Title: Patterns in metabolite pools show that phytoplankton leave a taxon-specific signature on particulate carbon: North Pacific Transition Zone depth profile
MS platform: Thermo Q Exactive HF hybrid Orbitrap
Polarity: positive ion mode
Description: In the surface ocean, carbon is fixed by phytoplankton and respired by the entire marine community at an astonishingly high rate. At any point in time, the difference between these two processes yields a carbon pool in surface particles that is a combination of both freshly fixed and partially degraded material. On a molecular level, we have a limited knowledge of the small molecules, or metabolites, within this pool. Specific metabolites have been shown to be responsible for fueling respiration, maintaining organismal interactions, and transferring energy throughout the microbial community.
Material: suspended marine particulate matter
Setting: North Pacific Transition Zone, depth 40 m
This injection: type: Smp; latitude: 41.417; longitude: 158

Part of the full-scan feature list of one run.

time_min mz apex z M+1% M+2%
2.18 422.184 4.4e4 - - -
2.19 89.060 7.8e4 - - -
2.19 307.154 5.5e4 - - -
2.21 212.164 1.8e5 - - -
2.21 230.175 1.6e5 - - -
2.21 330.212 1.1e5 - - -
2.21 132.965 6.2e4 - - -
2.22 442.258 1.1e5 - - -
2.22 141.066 9.3e4 - - -
2.22 184.105 8.1e4 - - -
2.22 127.076 6.1e4 - - -
2.22 370.223 4.6e4 - - -
2.22 133.076 4.0e4 - - -
2.24 172.097 6.2e4 - - -
2.24 168.023 5.0e4 - - -
2.25 181.026 3.4e5 - - -
2.25 198.053 1.8e5 - - -
2.25 222.053 1.4e5 - - -
2.25 328.223 1.3e5 - - -
2.25 255.149 1.1e5 - - -
2.25 264.159 6.0e4 - - -
2.25 458.883 4.7e4 - - -
2.25 297.160 4.6e4 - - -
2.27 147.080 2.4e5 - - -
2.27 246.170 2.3e5 - - -
2.27 137.096 2.1e5 - - -
2.27 123.081 1.3e5 - - -
2.27 318.181 1.3e5 - - -
2.27 230.140 1.2e5 - - -
2.27 162.103 8.1e4 - - -
2.27 129.070 7.2e4 - - -
2.27 386.254 6.3e4 - - -
2.27 243.207 6.2e4 - - -
2.27 336.192 5.4e4 - - -
2.27 100.059 3.9e4 - - -
2.28 218.139 3.1e5 - - -
2.28 302.207 2.3e5 - - -
2.28 332.218 2.2e5 - - -
2.28 255.134 1.3e5 - - -
2.28 155.107 9.9e4 - - -
2.28 266.223 7.9e4 - - -
2.28 170.093 6.4e4 - - -
2.28 121.065 6.3e4 - - -
2.28 277.199 4.8e4 - - -
2.28 384.978 4.5e4 - - -
2.28 223.095 4.4e4 - - -
2.28 208.108 4.4e4 - - -
2.30 210.160 2.7e5 - - -
2.30 347.160 1.8e5 - - -
2.30 269.159 1.3e5 - - -
2.30 331.205 7.9e4 - - -
2.30 324.191 7.7e4 - - -
2.30 300.181 4.4e4 - - -
2.31 289.676 3.7e5 2 32 -
2.31 91.055 3.4e5 - - -
2.31 249.127 3.2e5 1 13 -
2.31 136.062 2.4e5 - - -
2.31 187.144 2.2e5 - - -
2.31 204.088 1.6e5 - - -
2.31 373.245 1.4e5 - - -
2.31 280.671 1.1e5 - - -
2.31 142.123 7.7e4 - - -
2.31 135.081 7.4e4 - - -
2.31 392.218 7.2e4 - - -
2.31 286.186 7.2e4 - - -
2.31 385.244 6.4e4 - - -
2.31 93.070 5.4e4 - - -
2.31 399.260 5.2e4 - - -
2.31 290.160 5.0e4 - - -
2.31 114.055 5.0e4 - - -
2.31 209.129 4.9e4 - - -
2.31 202.108 4.8e4 - - -
2.33 359.229 3.8e5 - - -
2.33 284.149 3.7e5 - - -
2.33 89.060 3.4e5 - - -
2.33 229.155 2.5e5 - - -
2.33 560.335 2.3e5 1 31 -
2.33 329.150 2.2e5 - - -
2.33 288.192 2.1e5 - - -
2.33 120.081 2.0e5 - - -
2.33 110.060 1.9e5 - - -
2.33 139.087 1.9e5 - - -
2.33 245.150 1.9e5 - - -
2.33 220.097 1.8e5 - - -
2.33 318.202 1.8e5 - - -
2.33 167.093 1.8e5 - - -
2.33 198.149 1.6e5 - - -
2.33 403.255 1.6e5 - - -
2.33 548.272 1.5e5 - - -
2.33 282.170 1.5e5 - - -
2.33 259.255 1.4e5 - - -
2.33 154.097 1.3e5 - - -
2.33 196.145 1.2e5 - - -
2.33 316.285 1.2e5 - - -
2.33 95.086 1.1e5 - - -
2.33 166.086 1.1e5 - - -
2.33 86.097 1.1e5 - - -
2.33 180.113 1.1e5 - - -
2.33 304.165 1.1e5 - - -
2.33 389.240 1.0e5 - - -
2.33 201.112 1.0e5 - - -
2.33 181.108 9.9e4 - - -
2.33 204.124 9.0e4 - - -
2.33 164.082 8.8e4 - - -
2.33 246.134 8.6e4 - - -
2.33 416.228 8.5e4 - - -
2.33 176.082 8.5e4 - - -
2.33 174.113 8.3e4 - - -
2.33 117.070 8.3e4 - - -
2.33 180.102 8.1e4 - - -
2.33 262.165 8.1e4 - - -
2.33 167.082 8.0e4 - - -
2.33 314.207 7.9e4 - - -
2.33 366.202 7.8e4 - - -
2.33 310.176 7.7e4 - - -
2.33 144.102 7.5e4 - - -
2.33 97.065 7.3e4 - - -
2.33 175.098 7.3e4 - - -
2.33 150.066 7.2e4 - - -
2.33 149.071 7.0e4 - - -
2.33 152.071 6.5e4 - - -
2.33 456.282 6.5e4 - - -
2.33 242.139 6.2e4 - - -
2.33 258.170 6.2e4 - - -
2.33 402.249 6.2e4 - - -
2.33 432.223 6.0e4 - - -
2.33 154.086 5.9e4 - - -
2.33 187.097 5.8e4 - - -
2.33 145.097 5.7e4 - - -
2.33 288.144 5.7e4 - - -
2.33 253.154 5.6e4 - - -
2.33 184.097 5.5e4 - - -
2.33 183.113 5.3e4 - - -
2.33 407.229 5.2e4 - - -
2.33 211.108 5.1e4 - - -
2.33 115.087 5.0e4 - - -
2.33 244.154 4.8e4 - - -
2.33 106.066 4.8e4 - - -
2.33 670.356 4.8e4 - - -
2.33 163.087 4.4e4 - - -
2.34 127.087 3.8e5 - - -
2.34 237.123 3.8e5 - - -
2.34 190.072 2.5e5 - - -
2.34 211.144 2.5e5 - - -
2.34 300.192 2.4e5 - - -
2.34 284.197 2.2e5 - - -
2.34 152.082 2.1e5 - - -
2.34 163.098 1.9e5 - - -
2.34 164.107 1.8e5 - - -
2.34 186.113 1.8e5 - - -
2.34 148.087 1.4e5 - - -
2.34 532.304 1.4e5 - - -
2.34 370.235 1.3e5 - - -
2.34 142.086 1.2e5 - - -
2.34 169.086 1.2e5 - - -
2.34 380.174 1.2e5 - - -
2.34 173.128 1.1e5 - - -
2.34 275.661 1.1e5 - - -
2.34 190.108 1.1e5 - - -
2.34 105.070 1.0e5 - - -
2.34 191.093 1.0e5 - - -
2.34 187.108 1.0e5 - - -
2.34 448.210 1.0e5 - - -
2.34 232.119 1.0e5 - - -
2.34 154.080 9.8e4 - - -
2.34 189.113 9.7e4 - - -
2.34 166.109 9.1e4 - - -
2.34 136.076 8.4e4 - - -
2.34 244.118 8.3e4 - - -
2.34 134.071 8.3e4 - - -
2.34 179.093 8.2e4 - - -
2.34 210.113 8.2e4 - - -
2.34 193.109 8.1e4 - - -
2.34 156.102 8.1e4 - - -
2.34 274.176 8.0e4 - - -
2.34 345.213 7.8e4 - - -
2.34 225.134 7.2e4 - - -
2.34 280.154 7.2e4 - - -
2.34 216.124 7.0e4 - - -
2.34 131.082 6.5e4 - - -
2.34 195.113 6.2e4 - - -
2.34 245.139 5.9e4 - - -
2.34 164.093 5.9e4 - - -
2.34 198.113 5.7e4 - - -
2.34 256.166 5.5e4 - - -
2.34 188.128 5.3e4 - - -
2.34 272.150 5.2e4 - - -
2.34 254.139 5.0e4 - - -
2.34 177.077 4.4e4 - - -
2.36 228.123 2.8e5 - - -
2.36 231.134 2.1e5 - - -
2.36 315.301 2.1e5 1 28 -
2.36 142.098 1.3e5 - - -
2.36 84.045 1.3e5 - - -
2.36 187.004 1.2e5 - - -
2.36 84.056 9.6e4 - - -
2.36 157.097 9.1e4 - - -
2.36 224.128 9.0e4 - - -
2.36 82.066 6.7e4 - - -
2.36 182.093 5.3e4 - - -
2.36 244.264 4.6e4 - - -
2.37 113.071 3.5e5 - - -
2.37 194.118 3.1e5 - - -
2.37 172.116 3.1e5 - - -
2.37 140.082 2.5e5 - - -
2.37 128.082 2.3e5 - - -
2.37 106.087 2.1e5 - - -
2.37 149.082 1.5e5 - - -
2.37 298.097 1.5e5 - - -
2.37 140.118 9.8e4 - - -
2.37 394.189 9.0e4 - - -
2.37 329.280 6.2e4 - - -
2.37 88.051 5.9e4 - - -
2.37 256.300 5.6e4 - - -
2.37 176.118 5.4e4 - - -
2.37 180.045 5.3e4 - - -
2.37 312.193 4.9e4 - - -
2.39 225.207 2.1e5 - - -
2.39 226.107 2.0e5 - - -
2.39 111.067 1.4e5 - - -
2.39 126.078 9.9e4 - - -
2.39 169.097 8.3e4 - - -
2.39 168.088 5.6e4 - - -
2.39 126.055 5.1e4 - - -
2.39 261.160 4.5e4 - - -
2.40 63.064 2.4e5 - - -
2.40 69.045 2.0e5 - - -
2.40 96.058 6.0e4 - - -
2.40 422.184 5.7e4 - - -
2.40 90.055 3.9e4 - - -
2.42 315.158 8.3e4 - - -
2.42 63.058 4.4e4 - - -
2.42 100.059 4.3e4 - - -
2.42 260.186 4.2e4 - - -
2.42 156.113 4.1e4 - - -
2.42 152.118 3.9e4 - - -
2.43 89.071 1.2e5 - - -
2.43 135.067 9.4e4 - - -
2.43 373.093 6.3e4 - - -
2.43 149.060 4.2e4 - - -
2.43 275.143 4.1e4 - - -
2.43 149.931 3.9e4 - - -
2.45 126.075 9.2e4 - - -
2.45 445.667 7.1e4 - - -
2.45 147.113 6.0e4 - - -
2.45 199.049 4.7e4 - - -
2.46 657.256 1.1e5 - - -
2.46 105.066 5.6e4 - - -
2.46 285.153 4.8e4 - - -
2.48 656.754 6.7e4 - - -
2.48 193.002 5.9e4 - - -
2.48 152.047 5.9e4 - - -
2.48 447.160 5.8e4 - - -
2.48 60.082 5.3e4 - - -
2.48 139.988 4.7e4 - - -
2.49 551.708 4.8e4 - - -
2.51 167.045 1.3e5 - - -
2.51 323.174 9.1e4 - - -
2.51 274.165 4.4e4 - - -
2.51 131.162 4.3e4 - - -
2.52 383.400 8.6e4 - - -
2.55 75.100 3.0e5 - - -
2.58 112.051 3.3e5 - - -
2.58 339.621 1.6e5 - - -
2.58 234.098 1.1e5 - - -
2.58 195.101 1.1e5 - - -
2.58 467.147 7.3e4 - - -
2.58 143.154 6.1e4 - - -
2.58 421.200 5.9e4 - - -
2.58 134.118 5.6e4 - - -
2.58 658.251 5.2e4 - - -
2.58 180.077 4.7e4 - - -
2.58 117.103 4.6e4 - - -
2.58 62.982 4.1e4 - - -
2.58 153.139 4.0e4 - - -
2.60 128.954 6.8e4 - - -
2.60 339.264 6.5e4 - - -
2.60 461.139 6.2e4 - - -
2.60 449.265 4.4e4 - - -
2.60 356.938 4.3e4 - - -
2.60 147.931 4.1e4 - - -
2.61 550.709 1.5e5 - - -
2.61 212.033 8.0e4 - - -
2.61 79.022 7.4e4 - - -
2.61 256.059 6.4e4 - - -
2.61 212.895 4.0e4 - - -
2.63 151.092 1.2e5 - - -
2.63 290.062 4.3e4 - - -
2.64 867.340 6.1e4 - - -
2.64 340.123 4.6e4 - - -
2.64 211.300 4.2e4 - - -
2.66 456.156 5.7e4 - - -
2.66 318.170 4.2e4 - - -
2.66 302.139 4.0e4 - - -
2.67 250.051 2.3e5 - - -
2.67 446.168 1.5e5 - - -
2.69 236.073 8.8e4 - - -
2.69 302.223 5.2e4 - - -
2.72 151.012 1.8e5 - - -
2.72 261.116 9.0e4 - - -
2.72 359.966 6.9e4 - - -
2.72 433.255 4.0e4 - - -
2.74 285.181 1.1e5 - - -
2.74 398.265 7.8e4 - - -
2.74 339.921 7.8e4 - - -
2.74 427.025 4.2e4 - - -
2.75 398.994 3.2e5 - - -
2.75 551.211 6.9e4 - - -
2.75 382.200 6.1e4 - - -
2.75 324.077 5.6e4 - - -
2.75 316.176 4.4e4 - - -
2.75 219.124 3.9e4 - - -
2.77 269.035 3.7e5 - - -
2.77 258.156 7.9e4 - - -
2.77 259.148 6.5e4 - - -
2.77 358.234 5.0e4 - - -
2.77 327.337 4.5e4 - - -
2.77 288.207 4.4e4 - - -
2.77 323.269 4.2e4 - - -
2.78 97.040 2.5e5 - - -
2.78 284.197 1.5e5 - - -
2.78 400.992 1.5e5 - - -
2.78 357.968 1.5e5 - - -
2.78 141.139 7.4e4 - - -
2.80 286.212 5.5e4 - - -
2.81 384.978 1.4e5 - - -
2.81 239.944 9.2e4 - - -
2.81 386.977 7.0e4 - - -
2.83 221.897 1.3e5 - - -
2.83 237.946 1.0e5 - - -
2.83 381.238 6.1e4 - - -
2.83 476.167 5.5e4 - - -
2.83 312.910 5.2e4 - - -
2.86 113.108 3.2e5 - - -
2.86 105.043 8.1e4 - - -
2.87 168.096 8.1e4 - - -
2.93 119.086 4.1e4 - - -
2.95 219.899 1.4e5 - - -
2.95 132.965 5.8e4 - - -
2.96 135.097 5.9e4 - - -
2.98 204.113 4.7e4 - - -
2.99 359.243 5.3e4 - - -
2.99 249.185 4.6e4 - - -
2.99 359.229 4.5e4 - - -
3.01 127.050 8.1e4 - - -
3.02 314.186 1.0e5 - - -
3.04 414.989 5.4e4 - - -
3.04 192.096 4.8e4 - - -
3.07 166.061 2.8e5 - - -
3.07 315.191 5.9e4 - - -
3.07 328.842 4.1e4 - - -
3.08 193.144 4.4e4 - - -
3.10 164.093 3.9e4 - - -
3.11 283.165 4.0e4 - - -
3.13 71.061 4.7e4 - - -
3.13 244.264 4.4e4 - - -
3.18 147.977 4.6e4 - - -
3.18 208.108 4.2e4 - - -
3.19 405.200 6.8e4 - - -
3.19 288.192 4.6e4 - - -
3.19 366.823 4.0e4 - - -
3.19 107.086 3.9e4 - - -
3.19 356.938 3.9e4 - - -
3.21 103.956 2.2e5 - - -
3.21 165.008 1.5e5 - - -
3.21 105.954 1.1e5 - - -
3.21 167.007 8.0e4 - - -
3.21 288.290 5.7e4 - - -
3.22 237.123 2.0e5 - - -
3.22 444.867 2.0e5 - - -
3.22 213.094 1.5e5 - - -
3.22 130.967 1.4e5 - - -
3.22 210.087 1.3e5 - - -
3.22 458.883 6.8e4 - - -
3.22 187.004 5.9e4 - - -
3.22 413.778 5.6e4 - - -
3.22 163.087 5.0e4 - - -
3.22 368.822 4.8e4 - - -
3.22 236.910 4.6e4 - - -
3.22 218.129 4.6e4 - - -
3.22 411.780 4.5e4 - - -
3.22 166.123 4.2e4 - - -
3.22 446.865 4.0e4 - - -
3.22 187.097 3.9e4 - - -
3.24 442.869 2.0e5 - - -
3.24 192.888 1.5e5 - - -
3.24 145.979 8.9e4 - - -
3.24 456.885 7.7e4 - - -
3.24 234.912 6.6e4 - - -
3.24 461.139 4.2e4 - - -
3.24 313.143 4.2e4 - - -
3.24 318.170 4.1e4 - - -
3.24 275.937 4.0e4 - - -
3.25 194.887 1.4e5 - - -
3.25 128.071 1.2e5 - - -
3.25 315.043 5.2e4 - - -
3.25 274.176 5.2e4 - - -
3.25 415.777 4.5e4 - - -
3.25 100.059 4.3e4 - - -
3.30 150.113 2.2e5 - - -
